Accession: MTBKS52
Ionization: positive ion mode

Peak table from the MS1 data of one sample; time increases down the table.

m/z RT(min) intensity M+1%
1461.249 8.41 2.6e1 -
113.967 8.42 8.3e1 -
1293.292 8.42 4.1e0 -
112.957 8.45 1.5e1 -
113.023 8.45 1.1e1 -
112.020 8.46 4.8e1 -
100.507 8.46 2.2e1 -
114.970 8.46 1.5e1 -
1705.471 8.46 1.1e1 -
165.975 8.46 6.1e0 -
1707.105 8.46 4.1e0 -
1483.766 8.46 4.1e0 -
110.524 8.47 1.0e1 -
265.110 8.49 4.4e1 -
331.227 8.49 1.1e1 -
113.062 8.49 1.0e1 -
114.073 8.49 9.1e0 -
139.994 8.51 3.1e1 -
139.025 8.51 1.1e1 -
111.525 8.52 2.2e1 -
101.010 8.52 5.1e0 -
303.894 8.53 8.1e0 -
112.963 8.54 1.9e1 -
1469.602 8.54 1.3e1 -
156.970 8.55 1.9e1 -
111.515 8.55 1.3e1 -
144.981 8.55 5.1e0 -
111.982 8.56 3.2e1 -
408.785 8.56 5.1e0 -
112.516 8.57 7.8e0 -
137.965 8.57 4.1e0 -
158.014 8.57 1.2e1 -
117.977 8.57 5.1e0 -
100.511 8.60 3.1e1 -
112.016 8.61 7.1e1 -
154.992 8.61 2.6e1 -
110.520 8.62 8.6e0 -
114.973 8.63 1.1e1 -
102.096 8.63 9.1e0 -
313.277 8.63 1.7e1 -
100.021 8.63 7.1e0 -
265.110 8.64 5.7e1 -
241.894 8.64 2.0e1 -
171.143 8.64 6.9e0 -
130.970 8.65 7.8e1 -
139.988 8.66 2.8e1 -
520.267 8.66 1.9e1 -
131.930 8.67 4.8e0 -
113.969 8.68 7.6e1 -
142.978 8.68 1.1e1 -
476.272 8.68 2.3e1 -
112.947 8.69 1.0e1 -
113.060 8.71 9.1e0 -
207.140 8.71 9.1e0 -
186.965 8.72 5.8e1 -
115.964 8.72 2.1e1 -
126.950 8.73 6.1e0 -
112.019 8.73 5.9e1 -
1705.188 8.73 2.0e1 -
112.515 8.73 9.7e0 -
156.984 8.73 8.1e0 -
182.984 8.74 2.1e1 -
141.966 8.77 7.7e1 -
110.019 8.77 3.6e1 -
477.283 8.77 9.1e0 -
115.969 8.78 3.1e1 -
114.967 8.79 9.7e0 -
112.016 8.79 6.8e1 -
100.511 8.79 2.4e1 -
195.994 8.80 3.0e0 -
128.957 8.82 8.4e1 -
113.966 8.82 8.4e1 12
143.965 8.82 2.0e1 -
131.967 8.82 5.1e0 -
114.074 8.83 1.2e1 -
186.961 8.84 6.7e1 -
140.994 8.84 2.0e1 -
367.148 8.85 8.1e0 -
333.210 8.86 4.4e1 -
293.221 8.86 1.6e1 -
141.964 8.87 7.7e1 -
275.207 8.88 1.0e2 -
159.967 8.88 1.5e1 -
114.080 8.88 1.2e1 -
1137.367 8.88 5.1e0 -
534.192 8.88 3.0e0 -
335.249 8.89 9.1e0 -
1461.337 8.90 1.9e1 -
149.960 8.90 1.5e1 -
113.022 8.90 1.2e1 -
176.974 8.90 7.1e0 -
185.986 8.90 6.1e0 -
110.516 8.91 5.1e0 -
112.519 8.92 1.3e1 -
142.968 8.93 6.9e0 -
147.984 8.93 6.1e0 -
128.957 8.94 7.2e1 -
111.524 8.94 1.9e1 -
158.005 8.95 1.0e1 -
124.963 8.95 7.1e0 -
130.974 8.95 8.0e1 -
111.986 8.95 3.3e1 -
154.996 8.95 3.0e1 -
130.017 8.96 9.3e0 -
236.937 8.97 1.0e1 -
585.308 8.97 8.9e0 -
186.966 8.98 6.2e1 -
130.973 9.00 6.1e1 -
114.965 9.00 1.2e1 -
113.021 9.00 8.1e0 -
313.292 9.01 1.8e1 -
159.973 9.01 1.3e1 -
507.267 9.01 9.1e0 -
446.246 9.01 4.1e0 -
487.298 9.01 6.1e0 -
114.972 9.02 1.4e1 -
126.965 9.02 9.1e0 -
435.246 9.02 6.0e0 -
100.511 9.03 3.1e1 -
101.072 9.03 1.0e1 -
115.966 9.04 2.6e1 -
143.962 9.04 2.0e1 -
155.979 9.04 7.1e0 -
410.173 9.06 1.1e2 -
293.219 9.06 1.1e1 -
369.173 9.07 6.0e1 -
433.241 9.07 5.6e1 -
111.982 9.07 2.8e1 -
241.889 9.07 1.9e1 -
127.042 9.07 1.8e1 -
460.252 9.07 8.1e0 -
467.249 9.08 7.1e1 -
425.143 9.09 6.9e1 -
100.508 9.09 2.5e1 -
791.408 9.10 9.1e1 -
487.098 9.10 4.9e1 -
141.965 9.11 6.4e1 -
106.077 9.12 2.2e1 -
126.965 9.12 9.1e0 -
169.984 9.12 2.3e1 -
145.945 9.12 1.5e1 -
129.063 9.12 1.5e1 -
434.236 9.12 1.5e1 -
114.969 9.12 1.4e1 -
426.152 9.13 1.1e1 -
281.110 9.14 5.9e1 -
111.519 9.15 1.4e1 -
491.076 9.15 1.1e1 -
142.958 9.15 8.1e0 -
113.014 9.16 1.0e1 -
112.018 9.18 7.0e1 -
425.148 9.18 5.1e1 -
138.982 9.18 5.1e0 -
147.067 9.19 2.0e1 -
165.996 9.19 9.1e0 -
433.245 9.20 4.9e1 -
241.878 9.20 1.6e1 -
293.232 9.20 1.0e1 -
204.978 9.20 6.1e0 -
101.070 9.21 1.5e1 -
127.975 9.22 1.1e1 -
112.970 9.23 1.5e1 -
130.970 9.23 6.7e1 -
417.253 9.23 1.8e1 -
155.000 9.24 2.0e1 -
111.523 9.24 1.7e1 -
117.963 9.24 1.1e1 -
393.226 9.24 4.1e0 -
100.508 9.25 2.8e1 -
141.001 9.25 1.3e1 -
101.510 9.25 6.1e0 -
112.963 9.26 2.0e1 -
114.968 9.27 1.8e1 -
165.984 9.27 1.0e1 -
110.519 9.27 5.1e0 -
289.279 9.29 3.0e0 -
102.027 9.30 1.1e1 -
141.966 9.31 8.3e1 -
169.978 9.31 2.1e1 -
159.978 9.34 1.5e1 -
100.510 9.34 2.7e1 -
128.955 9.35 7.0e1 -
127.974 9.37 6.8e0 -
141.004 9.38 1.8e1 -
110.021 9.39 4.2e1 -
100.009 9.39 7.1e0 -
419.224 9.39 7.1e0 -
129.967 9.39 4.1e0 -
468.286 9.39 1.5e1 -
101.072 9.39 8.1e0 -
117.964 9.40 1.2e1 -
143.960 9.43 2.1e1 -
113.013 9.43 1.1e1 -
131.976 9.44 5.1e0 -
258.883 9.45 1.6e1 -
303.894 9.45 1.3e1 -
165.990 9.45 1.1e1 -
101.065 9.45 6.1e0 -
169.987 9.45 2.5e1 -
157.995 9.45 8.1e0 -
314.285 9.45 7.1e0 -
157.034 9.45 4.1e0 -
111.520 9.48 1.9e1 -
112.017 9.50 7.3e1 -
337.274 9.50 1.7e1 -
141.966 9.51 7.5e1 -
111.986 9.51 2.7e1 -
145.941 9.51 1.4e1 -
113.017 9.51 1.2e1 -
131.969 9.51 5.1e0 -
110.017 9.53 3.9e1 -
114.072 9.53 1.5e1 -
327.020 9.53 9.1e0 -
277.221 9.55 1.6e1 -
186.964 9.56 5.7e1 -
142.991 9.56 5.2e0 -
110.515 9.56 5.1e0 -
138.987 9.56 5.1e0 -
112.016 9.57 7.7e1 -
243.885 9.58 9.1e0 -
102.094 9.58 6.1e0 -
258.888 9.59 1.6e1 -
156.981 9.59 1.3e1 -
337.266 9.60 1.4e1 -
100.014 9.60 8.1e0 -
110.021 9.61 3.0e1 -
184.988 9.61 2.6e1 -
171.989 9.61 1.4e1 -
139.027 9.61 9.1e0 -
203.036 9.61 4.1e0 -
113.968 9.61 7.5e1 -
100.508 9.62 3.1e1 -
468.282 9.62 1.4e1 -
141.000 9.64 1.9e1 -
112.960 9.64 1.7e1 -
339.286 9.64 1.2e1 -
213.884 9.64 6.9e0 -
467.273 9.65 5.6e1 -
115.965 9.66 2.7e1 -
100.010 9.66 9.1e0 -
114.965 9.66 7.3e0 -
139.985 9.67 2.7e1 -
113.016 9.67 1.4e1 -
948.152 9.67 6.1e0 -
172.982 9.68 1.3e1 -
304.915 9.68 5.1e0 -
111.984 9.70 2.6e1 -
158.002 9.71 9.2e0 -
183.970 9.71 5.1e0 -
541.241 9.73 7.1e0 -
143.962 9.75 2.5e1 -
156.984 9.75 1.2e1 -
275.204 9.76 3.6e1 -
277.215 9.76 1.3e1 -
126.974 9.76 9.1e0 -
186.965 9.77 6.1e1 -
468.281 9.77 1.6e1 -
101.066 9.78 1.0e1 -
539.215 9.78 1.1e1 -
169.983 9.80 2.9e1 -
111.980 9.80 2.1e1 -
538.188 9.80 1.6e1 -
130.974 9.81 5.8e1 -
144.987 9.82 1.0e1 -
114.074 9.82 9.6e0 -
183.087 9.83 6.5e1 -
110.519 9.83 8.1e0 -
112.018 9.84 8.2e1 -
242.885 9.84 7.1e0 -
127.971 9.85 1.0e1 -
112.951 9.85 8.1e0 -
538.207 9.86 1.0e1 -
236.955 9.86 4.1e0 -
149.032 9.87 1.0e1 -
125.962 9.89 6.1e0 -
339.286 9.90 1.2e1 -
139.016 9.90 7.1e0 -
139.992 9.91 3.7e1 -
100.508 9.91 2.7e1 -
141.967 9.92 8.1e1 -
111.526 9.92 2.1e1 -
1461.871 9.93 1.5e1 -
127.967 9.94 6.1e0 -
119.960 9.94 3.0e0 -
111.979 9.95 2.3e1 -
159.980 9.95 8.1e0 -
138.000 9.96 6.1e0 -
113.968 9.97 7.6e1 -
183.088 9.97 4.1e1 -
110.020 9.98 3.6e1 -
416.216 9.98 2.9e1 -
163.102 9.98 4.1e0 -
115.968 9.99 3.3e1 -
147.962 9.99 9.1e0 -
446.256 10.00 9.5e1 -
112.017 10.00 9.2e1 -
128.954 10.00 6.8e1 -
186.962 10.00 5.1e1 -
110.018 10.00 4.4e1 -
460.275 10.01 5.0e1 -
100.508 10.03 3.3e1 -
447.265 10.03 2.7e1 -
130.971 10.05 5.2e1 -
101.500 10.05 6.1e0 -
438.184 10.05 6.1e0 -
149.946 10.05 5.1e0 -
154.997 10.06 2.5e1 -
1179.122 10.06 5.1e0 -
137.995 10.07 6.1e0 -
100.024 10.07 4.1e0 -
1034.576 10.07 3.0e0 -
438.191 10.09 7.1e0 -
460.279 10.10 3.3e1 -
112.519 10.10 1.3e1 -
141.968 10.11 7.4e1 -
191.174 10.11 2.0e1 -
125.977 10.11 1.1e1 -
953.439 10.11 5.1e0 -
370.858 10.11 4.1e0 -
143.961 10.12 2.1e1 -
415.222 10.13 7.7e1 -
159.977 10.14 1.8e1 -
286.898 10.14 7.1e0 -
153.127 10.14 6.1e0 -
128.955 10.16 5.8e1 -
117.966 10.16 1.1e1 -
1034.536 10.16 6.1e0 -
140.995 10.17 2.3e1 -
293.216 10.17 1.6e1 -
110.020 10.18 4.4e1 -
111.519 10.18 2.6e1 -
171.994 10.18 1.8e1 -
295.235 10.18 1.6e1 -
107.088 10.18 8.1e0 -
256.909 10.18 7.1e0 -
135.121 10.19 5.7e1 -
110.527 10.20 1.0e1 -
381.267 10.21 7.5e1 -
182.993 10.21 2.2e1 -
100.007 10.21 9.8e0 -
241.890 10.21 2.5e1 -
660.373 10.22 6.6e1 -
368.143 10.22 4.6e1 -
285.116 10.22 1.7e1 -
121.101 10.22 1.3e1 -
117.973 10.22 6.1e0 -
354.284 10.23 9.9e1 -
102.089 10.24 5.1e0 -
367.152 10.26 9.8e1 -
406.172 10.26 1.3e1 -
677.390 10.27 5.6e1 -
139.024 10.27 7.1e0 -
366.153 10.27 7.0e1 -
115.970 10.27 3.0e1 -
155.000 10.27 2.9e1 -
347.300 10.27 2.4e1 -
662.380 10.27 8.1e0 -
733.317 10.28 2.8e1 -
702.387 10.28 2.1e1 -
112.960 10.28 1.6e1 -
110.023 10.29 3.8e1 -
568.222 10.29 2.4e1 -
369.143 10.29 1.6e1 -
113.016 10.29 1.5e1 -
377.308 10.29 1.2e1 -
696.403 10.30 3.7e1 -
295.243 10.30 1.7e1 -
149.139 10.30 1.4e1 -
772.306 10.30 8.1e0 -
139.990 10.31 3.9e1 -
354.161 10.31 8.1e0 -
158.965 10.32 1.1e2 -
128.955 10.32 5.6e1 -
135.115 10.32 3.1e1 -
111.522 10.32 2.7e1 -
367.158 10.32 9.7e1 -
391.323 10.32 2.9e1 -
151.101 10.32 2.2e1 -
130.969 10.33 4.5e1 -
110.525 10.33 5.7e0 -
346.304 10.35 6.2e1 -
515.331 10.35 3.4e1 -
541.319 10.36 1.6e1 -
110.019 10.37 3.6e1 -
376.308 10.37 3.3e1 -
100.508 10.37 3.1e1 -
117.966 10.37 1.6e1 -
450.236 10.37 8.1e0 -
101.067 10.38 1.2e1 -
390.326 10.38 8.1e1 -
113.021 10.38 1.6e1 -
253.207 10.38 9.1e0 -
209.199 10.38 9.1e0 -
172.005 10.38 6.7e0 -
492.275 10.39 3.8e1 -
617.243 10.40 2.6e1 -
111.979 10.40 2.1e1 -
158.968 10.41 1.1e2 -
154.999 10.41 2.7e1 -
241.893 10.41 1.9e1 -
